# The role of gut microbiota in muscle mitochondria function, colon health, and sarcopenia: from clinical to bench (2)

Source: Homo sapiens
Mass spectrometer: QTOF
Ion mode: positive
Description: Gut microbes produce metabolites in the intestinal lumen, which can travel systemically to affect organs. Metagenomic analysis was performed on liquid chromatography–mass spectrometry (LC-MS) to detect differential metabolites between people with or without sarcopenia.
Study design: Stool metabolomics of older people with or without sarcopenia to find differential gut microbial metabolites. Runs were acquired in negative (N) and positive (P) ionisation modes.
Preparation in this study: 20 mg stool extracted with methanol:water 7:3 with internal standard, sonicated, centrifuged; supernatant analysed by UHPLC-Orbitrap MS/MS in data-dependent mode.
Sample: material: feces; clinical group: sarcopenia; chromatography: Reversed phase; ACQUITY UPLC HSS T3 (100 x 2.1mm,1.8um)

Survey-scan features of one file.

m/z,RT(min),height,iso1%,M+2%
459.346,11.08,1.4e3,37,-
461.360,11.08,4.0e2,-,-
613.441,11.08,3.0e2,-,-
455.315,11.09,4.6e2,-,-
513.320,11.10,9.6e2,-,-
559.396,11.10,4.0e2,-,-
573.450,11.10,3.1e2,-,-
279.232,11.11,9.0e2,-,-
535.302,11.11,8.1e2,-,-
673.533,11.11,5.4e2,-,-
558.458,11.11,3.6e2,-,-
702.535,11.11,2.8e2,-,-
585.475,11.11,5.9e2,-,-
589.481,11.11,4.5e2,-,-
716.549,11.11,3.9e2,-,-
281.247,11.11,3.4e2,-,-
427.357,11.12,4.2e2,-,-
551.263,11.13,3.8e2,-,-
411.394,11.14,5.5e2,-,-
550.257,11.14,4.0e2,-,-
425.377,11.15,5.4e2,-,-
181.122,11.15,5.3e2,-,-
589.431,11.15,4.4e2,-,-
545.401,11.16,5.1e2,-,-
628.498,11.17,1.2e3,40,-
563.264,11.17,1.1e3,33,-
541.449,11.18,6.1e2,-,-
593.476,11.18,4.8e2,-,-
283.175,11.21,3.4e2,-,-
615.459,11.22,4.5e2,-,-
195.122,11.22,4.5e2,-,-
458.353,11.22,4.5e2,-,-
130.159,11.22,3.9e2,-,-
536.277,11.23,1.3e3,55,-
608.286,11.23,7.2e2,-,-
483.380,11.23,6.1e2,-,-
443.388,11.23,3.6e2,-,-
151.096,11.24,3.7e2,-,-
89.060,11.24,3.0e2,-,-
501.376,11.26,9.9e2,26,-
601.421,11.27,3.4e2,-,-
568.465,11.27,3.2e2,-,-
408.368,11.29,1.4e3,27,-
453.397,11.30,5.6e2,-,-
239.149,11.30,3.2e2,-,-
413.324,11.31,1.0e3,-,-
364.342,11.31,4.6e2,-,-
391.342,11.31,3.1e2,-,-
369.297,11.32,4.6e2,-,-
591.458,11.32,4.0e2,-,-
569.475,11.32,3.4e2,-,-
469.328,11.33,8.4e2,-,-
399.309,11.35,3.5e2,-,-
335.255,11.35,3.5e2,-,-
313.274,11.36,4.6e2,-,-
227.126,11.38,1.5e3,-,-
185.115,11.41,9.1e2,-,-
87.044,11.41,6.7e2,-,-
600.467,11.43,3.2e2,-,-
107.966,11.44,4.2e2,-,-
617.473,11.46,3.1e2,-,-
593.275,11.46,1.2e3,45,-
425.410,11.46,1.1e3,-,-
447.392,11.46,4.1e2,-,-
416.324,11.50,4.0e2,-,-
589.481,11.51,3.0e2,-,-
425.304,11.51,4.5e2,-,-
576.469,11.51,3.2e2,-,-
663.454,11.52,4.8e2,-,-
165.091,11.53,9.0e2,-,-
469.328,11.53,3.3e2,-,-
447.287,11.55,7.2e2,-,-
629.474,11.56,3.4e2,-,-
431.315,11.57,4.8e2,-,-
228.196,11.57,3.4e2,-,-
226.180,11.58,3.4e2,-,-
417.335,11.59,5.0e2,-,-
158.964,11.59,3.6e2,-,-
433.331,11.59,3.4e2,-,-
512.416,11.59,3.2e2,-,-
418.342,11.60,6.9e2,-,-
399.321,11.60,4.5e2,-,-
396.348,11.60,4.2e2,-,-
107.966,11.60,3.0e2,-,-
415.320,11.61,1.4e3,-,-
227.126,11.61,9.7e2,-,-
185.115,11.61,6.1e2,-,-
529.889,11.62,3.9e2,-,-
411.394,11.65,8.6e2,-,-
433.376,11.65,6.0e2,-,-
694.140,11.65,2.5e2,-,-
446.371,11.66,5.5e2,-,-
395.313,11.66,4.3e2,-,-
600.467,11.66,3.3e2,-,-
613.443,11.70,5.3e2,-,-
575.415,11.70,3.0e2,-,-
611.463,11.70,7.3e2,-,-
627.457,11.70,4.3e2,-,-
598.451,11.70,3.2e2,-,-
615.459,11.71,6.2e2,-,-
501.374,11.71,4.9e2,-,-
599.462,11.71,4.6e2,-,-
609.447,11.71,4.4e2,-,-
617.473,11.72,6.3e2,50,-
685.434,11.72,4.0e2,-,-
399.308,11.72,3.8e2,-,-
531.386,11.72,3.1e2,-,-
440.326,11.73,3.8e2,-,-
351.214,11.73,2.8e2,-,-
429.334,11.75,7.6e2,-,-
459.346,11.78,1.1e3,-,-
658.508,11.78,2.6e2,-,-
393.298,11.80,5.8e2,-,-
505.328,11.80,5.0e2,-,-
663.453,11.80,3.9e2,-,-
540.446,11.80,3.3e2,-,-
483.345,11.81,6.5e2,-,-
629.474,11.81,6.1e2,-,-
613.442,11.81,3.4e2,-,-
531.387,11.83,2.6e2,-,-
427.356,11.85,2.7e2,-,-
496.419,11.88,3.4e2,-,-
431.349,11.90,3.0e2,-,-
429.336,11.94,1.4e3,33,-
279.232,11.95,4.3e2,-,-
158.964,11.96,3.7e2,-,-
470.331,11.98,5.4e2,-,-
438.378,11.98,2.9e2,-,-
600.467,12.01,2.8e2,-,-
535.270,12.02,8.3e2,-,-
529.889,12.03,1.3e3,41,-
570.915,12.04,6.9e2,35,-
130.159,12.04,5.5e2,-,-
432.276,12.05,3.5e2,-,-
457.349,12.05,3.3e2,-,-
547.899,12.05,2.9e2,-,-
501.375,12.06,2.9e2,-,-
107.967,12.07,1.6e3,-,-
80.948,12.07,8.0e2,-,-
327.227,12.07,7.9e2,-,-
539.271,12.07,4.9e2,-,-
409.229,12.08,6.4e2,-,-
229.141,12.08,4.0e2,-,-
244.954,12.09,5.9e2,-,-
491.233,12.10,6.0e2,-,-
202.970,12.10,1.2e3,-,-
278.955,12.12,9.1e2,-,-
404.992,12.13,1.3e3,-,-
480.978,12.14,1.2e3,-,-
82.998,12.14,9.5e2,-,-
141.040,12.14,7.3e2,-,-
436.944,12.14,4.9e2,-,-
282.014,12.15,1.2e3,-,-
578.958,12.15,7.7e2,-,-
457.283,12.15,7.4e2,-,-
556.965,12.15,1.0e3,-,-
187.064,12.15,8.2e2,-,-
354.941,12.15,7.9e2,-,-
654.944,12.16,1.6e3,-,-
418.946,12.16,8.3e2,-,-
175.028,12.16,6.4e2,-,-
345.053,12.16,3.9e2,-,-
555.250,12.16,3.1e2,-,-
260.957,12.17,1.4e3,-,-
102.969,12.17,6.4e2,-,-
576.934,12.17,4.7e2,-,-
512.930,12.17,3.8e2,-,-
158.997,12.18,1.4e3,-,-
315.006,12.18,1.3e3,-,-
432.926,12.18,1.2e3,-,-
590.915,12.18,8.9e2,-,-
374.938,12.18,5.9e2,-,-
69.994,12.18,5.4e2,-,-
99.979,12.19,7.2e2,-,-
315.964,12.19,5.0e2,-,-
434.922,12.19,4.5e2,-,-
200.022,12.19,4.2e2,-,-
514.928,12.19,3.6e2,-,-
159.970,12.20,1.3e3,-,-
358.935,12.20,3.7e2,-,-
532.926,12.20,3.6e2,-,-
71.953,12.20,2.9e2,-,-
356.940,12.20,6.7e2,-,-
199.001,12.20,6.0e2,-,-
100.957,12.21,3.5e2,-,-
456.941,12.24,3.9e2,-,-
381.297,12.24,5.0e2,-,-
130.159,12.25,3.3e2,-,-
502.973,12.25,3.1e2,-,-
344.984,12.28,5.2e2,-,-
216.949,12.28,3.4e2,-,-
104.993,12.32,1.2e3,-,-
272.937,12.32,2.7e2,-,-
227.126,12.39,1.5e3,-,-
74.932,12.39,6.1e2,-,-
80.948,12.39,4.5e2,-,-
115.957,12.39,4.5e2,-,-
186.118,12.39,3.3e2,-,-
205.143,12.40,4.0e2,-,-
163.133,12.41,1.3e3,-,-
